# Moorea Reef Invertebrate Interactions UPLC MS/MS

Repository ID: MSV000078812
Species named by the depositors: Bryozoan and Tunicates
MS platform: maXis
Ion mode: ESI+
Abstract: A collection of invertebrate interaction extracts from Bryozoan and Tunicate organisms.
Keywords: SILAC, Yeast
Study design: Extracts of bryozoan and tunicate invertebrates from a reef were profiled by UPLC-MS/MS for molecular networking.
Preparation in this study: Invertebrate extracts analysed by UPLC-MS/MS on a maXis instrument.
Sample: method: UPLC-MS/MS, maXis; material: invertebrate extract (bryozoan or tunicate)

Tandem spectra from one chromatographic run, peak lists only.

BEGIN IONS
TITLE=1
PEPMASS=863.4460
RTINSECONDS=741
90.9750 61
99.0775 75
133.9452 63
151.0708 67
158.9633 233
226.9506 999
294.9360 97
323.2171 65
591.5010 131
859.5613 69
END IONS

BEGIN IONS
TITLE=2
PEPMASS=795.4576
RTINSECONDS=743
158.9631 768
226.9501 999
228.9572 106
311.9286 121
413.2726 89
420.9255 102
430.9577 91
440.2841 95
793.5754 134
793.6514 102
END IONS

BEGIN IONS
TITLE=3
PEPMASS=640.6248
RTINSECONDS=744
137.0120 340
187.9592 208
201.1714 184
226.9583 244
267.1526 172
283.2861 208
424.5077 188
579.1143 196
637.8951 200
640.6212 999
END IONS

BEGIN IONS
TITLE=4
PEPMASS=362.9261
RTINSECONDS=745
90.9763 300
123.0423 413
158.9659 999
226.9502 300
233.1138 353
299.9853 263
347.1665 338
347.1924 330
361.2241 466
361.2589 323
END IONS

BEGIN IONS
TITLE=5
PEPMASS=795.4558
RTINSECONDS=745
158.9624 828
181.8951 144
184.0798 270
226.9502 999
228.9539 141
230.1563 141
257.2683 130
303.0556 179
321.2068 155
793.4879 152
END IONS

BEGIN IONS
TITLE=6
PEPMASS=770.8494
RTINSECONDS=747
184.0736 586
186.0824 86
226.9518 999
227.9525 106
294.9403 138
362.9262 585
430.9126 415
498.8964 121
768.5955 98
768.6318 86
END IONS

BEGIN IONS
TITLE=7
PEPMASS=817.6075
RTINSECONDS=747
170.1101 273
176.1315 240
184.0705 611
272.9510 251
362.9140 295
364.9440 240
458.9725 322
749.4944 246
759.5656 251
817.6129 999
END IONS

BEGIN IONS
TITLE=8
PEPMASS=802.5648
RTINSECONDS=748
158.9627 999
207.9990 369
226.9489 655
235.1380 467
256.9721 369
362.9354 459
396.0730 442
430.9169 410
490.8699 401
802.5697 688
END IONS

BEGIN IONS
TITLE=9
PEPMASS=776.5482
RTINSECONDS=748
184.0735 864
430.9388 531
437.1873 562
647.3997 510
665.5831 583
713.5851 510
773.5859 562
774.5248 479
774.5933 791
776.5529 999
END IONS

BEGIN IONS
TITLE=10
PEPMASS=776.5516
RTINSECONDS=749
184.0749 666
226.9513 491
352.9089 425
361.2752 433
362.9247 541
380.2465 500
666.5818 491
773.6574 458
774.6130 999
776.5457 757
END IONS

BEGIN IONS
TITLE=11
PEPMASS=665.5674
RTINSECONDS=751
155.0027 269
226.9508 999
243.9415 250
309.2819 240
392.3053 328
449.2154 269
595.3274 240
663.4105 250
663.4591 245
665.5724 455
END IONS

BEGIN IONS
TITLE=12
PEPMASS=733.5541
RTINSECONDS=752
161.1012 305
184.0718 311
226.9466 927
253.0675 333
362.9294 727
362.9520 289
410.2293 311
464.9269 322
665.5652 999
666.5877 533
END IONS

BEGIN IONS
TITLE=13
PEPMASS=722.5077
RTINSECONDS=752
109.1031 262
117.0694 247
158.0710 282
158.9600 515
226.9469 999
359.2568 328
362.9250 257
465.2101 257
685.4255 600
720.5884 262
END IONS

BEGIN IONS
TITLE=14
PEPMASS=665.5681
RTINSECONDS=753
159.9619 307
211.0966 360
216.9216 319
226.9532 999
311.2926 491
352.9082 355
510.5712 485
519.2638 325
551.3627 319
665.5665 603
END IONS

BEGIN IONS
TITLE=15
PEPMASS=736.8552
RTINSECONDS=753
226.9471 761
271.0772 658
362.9221 840
363.2393 428
437.1978 428
636.8949 420
665.5687 904
667.5604 999
688.5446 452
734.5568 412
END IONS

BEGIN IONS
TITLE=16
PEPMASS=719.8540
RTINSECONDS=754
129.0689 375
131.0878 345
226.9520 521
301.0955 323
311.9176 389
339.2869 624
340.2915 478
359.2545 455
364.2521 999
378.8924 382
END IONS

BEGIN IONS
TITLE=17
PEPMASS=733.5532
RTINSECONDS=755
158.9614 280
226.9504 999
362.9344 291
430.9165 587
498.9576 269
591.4509 263
592.4720 291
665.5609 456
687.5554 291
689.4729 307
END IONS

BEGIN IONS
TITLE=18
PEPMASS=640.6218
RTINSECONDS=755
155.0150 502
171.0155 283
226.9570 283
229.9542 306
282.0752 277
311.2943 999
339.3229 300
391.3065 439
625.6163 294
640.6205 421
END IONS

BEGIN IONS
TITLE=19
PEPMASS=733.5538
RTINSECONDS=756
104.8655 325
184.0720 273
226.9510 662
265.0826 285
430.9097 389
434.9059 290
487.2280 279
665.5675 999
666.5721 505
689.4427 331
END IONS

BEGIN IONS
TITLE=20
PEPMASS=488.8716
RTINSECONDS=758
156.1293 424
216.9205 999
226.9518 826
228.9606 338
277.1041 367
284.9111 352
298.9191 410
421.3425 367
472.3337 309
487.3214 474
END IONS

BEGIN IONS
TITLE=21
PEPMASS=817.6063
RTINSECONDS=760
184.0719 370
205.0378 321
226.9519 328
306.2081 328
392.3095 363
459.3900 335
559.4493 328
792.8728 342
815.6700 398
817.6042 999
END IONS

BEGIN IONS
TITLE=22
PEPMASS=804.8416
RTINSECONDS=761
158.9651 224
226.9505 999
267.2209 197
430.9116 255
469.9154 184
670.6719 273
744.4896 224
746.3903 184
802.5810 358
802.6452 309
END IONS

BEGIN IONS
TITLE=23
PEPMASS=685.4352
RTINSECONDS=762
142.8663 198
226.9499 295
311.2498 198
410.8621 212
446.2526 183
582.3446 176
600.5413 158
683.4130 194
683.5792 323
685.4337 999
END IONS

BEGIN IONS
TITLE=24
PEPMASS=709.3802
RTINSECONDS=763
123.0756 736
159.1206 946
226.9520 999
228.9543 806
352.8977 806
362.9216 789
363.9113 771
446.9717 929
570.5025 789
655.4727 771
END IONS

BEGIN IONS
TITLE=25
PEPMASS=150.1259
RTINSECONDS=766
106.0624 228
111.9216 174
119.0707 261
120.0790 418
133.1295 223
134.0956 429
135.1037 999
136.0762 261
136.0956 310
150.1264 195
END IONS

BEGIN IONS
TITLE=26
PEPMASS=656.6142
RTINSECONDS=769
226.9518 279
273.0526 274
283.2626 376
298.2793 263
305.2551 258
318.9866 290
366.9108 333
591.4980 580
654.5627 322
656.6103 999
END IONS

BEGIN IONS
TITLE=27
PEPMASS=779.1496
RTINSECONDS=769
158.9730 193
184.0700 999
226.9456 634
362.9312 235
369.2041 218
437.1900 193
573.2942 218
671.3156 222
758.4471 206
779.1477 201
END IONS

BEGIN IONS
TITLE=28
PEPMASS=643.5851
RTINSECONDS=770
121.0168 405
171.0134 600
216.9221 367
226.9468 519
298.9223 360
311.2932 999
391.3031 550
640.6411 392
641.6350 689
643.5774 480
END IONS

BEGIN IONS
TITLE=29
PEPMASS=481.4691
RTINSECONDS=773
177.1015 181
179.1721 192
215.2233 177
240.2300 999
241.2298 298
242.2459 396
243.2359 170
309.2331 177
451.4564 339
479.2817 256
END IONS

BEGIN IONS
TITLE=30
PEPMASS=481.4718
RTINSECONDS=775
212.2030 231
212.2430 226
238.9168 226
240.2316 999
242.2465 542
252.2300 241
267.1495 211
268.2608 316
451.4530 251
465.2235 216
END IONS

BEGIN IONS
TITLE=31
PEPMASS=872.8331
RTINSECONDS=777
158.9710 771
201.8012 671
226.9502 999
235.1249 585
362.9204 685
405.2137 599
430.9201 714
431.9496 613
796.5405 599
869.5911 685
END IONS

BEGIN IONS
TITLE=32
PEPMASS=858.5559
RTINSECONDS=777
158.9673 559
226.9501 999
291.1808 599
311.9278 809
430.9099 779
447.9033 589
502.8716 649
767.7335 569
790.5731 869
797.6973 609
END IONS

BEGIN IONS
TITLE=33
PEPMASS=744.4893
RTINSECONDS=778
159.1960 303
184.0712 683
185.1395 374
226.9522 999
362.9302 342
517.3857 361
606.5048 425
703.4680 432
741.6241 393
741.7573 316
END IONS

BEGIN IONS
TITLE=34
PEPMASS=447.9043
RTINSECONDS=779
90.9771 500
107.9677 571
178.9866 999
217.1389 773
235.1301 511
243.9480 702
249.1823 511
259.0520 583
379.1846 677
387.2012 666
END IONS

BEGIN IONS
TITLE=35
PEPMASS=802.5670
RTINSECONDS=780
158.9606 682
184.0698 445
226.9525 999
275.2726 286
430.9172 402
430.9497 299
737.4300 274
741.4377 323
743.4932 432
802.5620 384
END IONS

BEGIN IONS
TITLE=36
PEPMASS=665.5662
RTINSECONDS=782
226.9495 999
227.0885 161
280.1140 192
283.2686 158
329.2372 293
362.9245 517
425.0723 164
431.9208 158
565.1876 151
665.5697 611
END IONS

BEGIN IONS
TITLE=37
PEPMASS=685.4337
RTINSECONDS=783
226.9469 392
257.0606 288
312.2580 319
325.2567 294
430.9217 306
434.8824 306
436.8979 331
643.4412 288
683.6490 374
685.4311 999
END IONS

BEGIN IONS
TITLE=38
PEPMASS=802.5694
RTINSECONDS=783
184.0775 412
226.9494 999
362.9227 497
430.9158 327
566.8902 332
665.5636 247
732.4813 302
743.4971 285
762.8173 336
802.5671 374
END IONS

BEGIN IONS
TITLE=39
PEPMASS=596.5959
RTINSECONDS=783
200.9481 169
226.9481 858
284.8979 169
311.2918 431
312.3206 668
313.3274 245
397.2403 190
430.9111 207
525.2874 272
596.5947 999
END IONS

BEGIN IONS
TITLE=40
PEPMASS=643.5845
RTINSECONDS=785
111.1170 409
120.9771 381
121.0134 777
153.0036 611
209.1562 354
226.9523 791
362.9121 409
391.3114 999
392.3098 770
643.5860 472
END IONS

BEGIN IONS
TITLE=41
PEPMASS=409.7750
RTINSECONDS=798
109.1009 362
327.8893 267
341.1772 999
343.1928 868
353.8617 243
357.1503 302
359.1681 625
361.2010 255
367.1926 263
390.2709 569
END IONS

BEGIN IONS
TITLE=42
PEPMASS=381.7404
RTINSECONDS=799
121.0690 335
214.9167 424
296.8654 314
314.2262 288
320.3518 345
326.8672 303
331.2165 387
341.1768 999
346.3553 309
367.2343 324
END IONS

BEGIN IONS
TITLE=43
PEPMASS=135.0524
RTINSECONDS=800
106.0653 483
121.0913 999
END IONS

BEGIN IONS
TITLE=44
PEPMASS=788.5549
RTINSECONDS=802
184.0735 435
328.9346 248
704.8653 300
729.4806 704
730.4741 393
731.4960 999
732.4572 254
732.4992 254
786.6060 259
788.5505 424
END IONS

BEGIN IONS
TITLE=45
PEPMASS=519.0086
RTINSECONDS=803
239.0762 571
364.6812 398
407.0085 436
428.7263 503
451.4850 999
465.7761 421
473.2535 390
476.2785 398
498.4909 766
507.4945 579
END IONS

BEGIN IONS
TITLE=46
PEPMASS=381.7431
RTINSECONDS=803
165.0531 418
256.7995 491
294.2394 565
303.9095 434
306.7683 434
313.2059 999
316.9115 467
318.8797 549
326.8672 418
341.1771 573
END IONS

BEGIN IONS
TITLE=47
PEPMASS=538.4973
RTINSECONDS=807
312.9756 725
329.9776 606
348.2343 654
378.9937 630
395.6643 642
404.4868 999
429.4386 701
432.4775 785
442.4882 595
451.4933 951
END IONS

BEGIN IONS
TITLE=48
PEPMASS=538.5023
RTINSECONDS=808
150.9646 691
337.0389 617
343.4224 542
395.4803 999
398.8518 489
404.4887 563
424.4702 531
428.8534 670
451.4975 500
468.7425 478
END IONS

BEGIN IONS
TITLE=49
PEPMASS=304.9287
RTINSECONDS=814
233.2261 294
242.0870 300
245.8897 454
245.9147 325
247.8648 349
263.9028 999
265.8987 288
281.9141 343
282.9074 355
284.2908 306
END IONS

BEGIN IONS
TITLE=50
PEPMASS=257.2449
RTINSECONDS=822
131.0013 566
158.9322 535
167.0342 420
170.9617 356
198.9151 566
208.9304 433
216.9362 687
218.9234 420
234.9489 439
236.9503 999
END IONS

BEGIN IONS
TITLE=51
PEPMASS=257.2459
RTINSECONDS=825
156.9674 531
157.9933 356
183.9140 443
198.9288 406
200.9285 400
234.9453 999
235.9441 387
236.9445 418
252.9518 437
254.9582 450
END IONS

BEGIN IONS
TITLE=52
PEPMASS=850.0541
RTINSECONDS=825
518.8467 359
557.4553 273
621.1169 406
642.7205 312
688.6946 234
710.4258 265
729.6119 406
737.6713 265
739.3793 258
807.9968 999
END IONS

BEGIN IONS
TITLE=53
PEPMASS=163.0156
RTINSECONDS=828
98.9904 323
105.0344 470
112.0330 558
114.9485 196
124.9692 460
133.9774 999
134.0741 411
134.9388 441
146.0768 441
148.9660 343
END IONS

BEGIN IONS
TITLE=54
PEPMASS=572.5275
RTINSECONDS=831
131.0006 426
170.0760 390
309.0611 343
457.3579 378
498.4908 378
526.5032 999
527.0300 325
527.5040 455
527.5452 331
540.5111 384
END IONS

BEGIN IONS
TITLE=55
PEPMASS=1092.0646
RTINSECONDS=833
99.9624 156
171.0628 999
172.0712 231
173.0720 231
302.2422 300
496.4590 206
888.5829 269
916.1195 156
944.0701 187
1090.0050 244
END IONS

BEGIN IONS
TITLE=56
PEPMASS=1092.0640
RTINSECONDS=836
115.0358 177
171.0605 999
171.1358 56
172.0660 160
173.0641 193
253.2704 132
799.6620 76
859.6168 72
943.9898 140
994.2575 88
END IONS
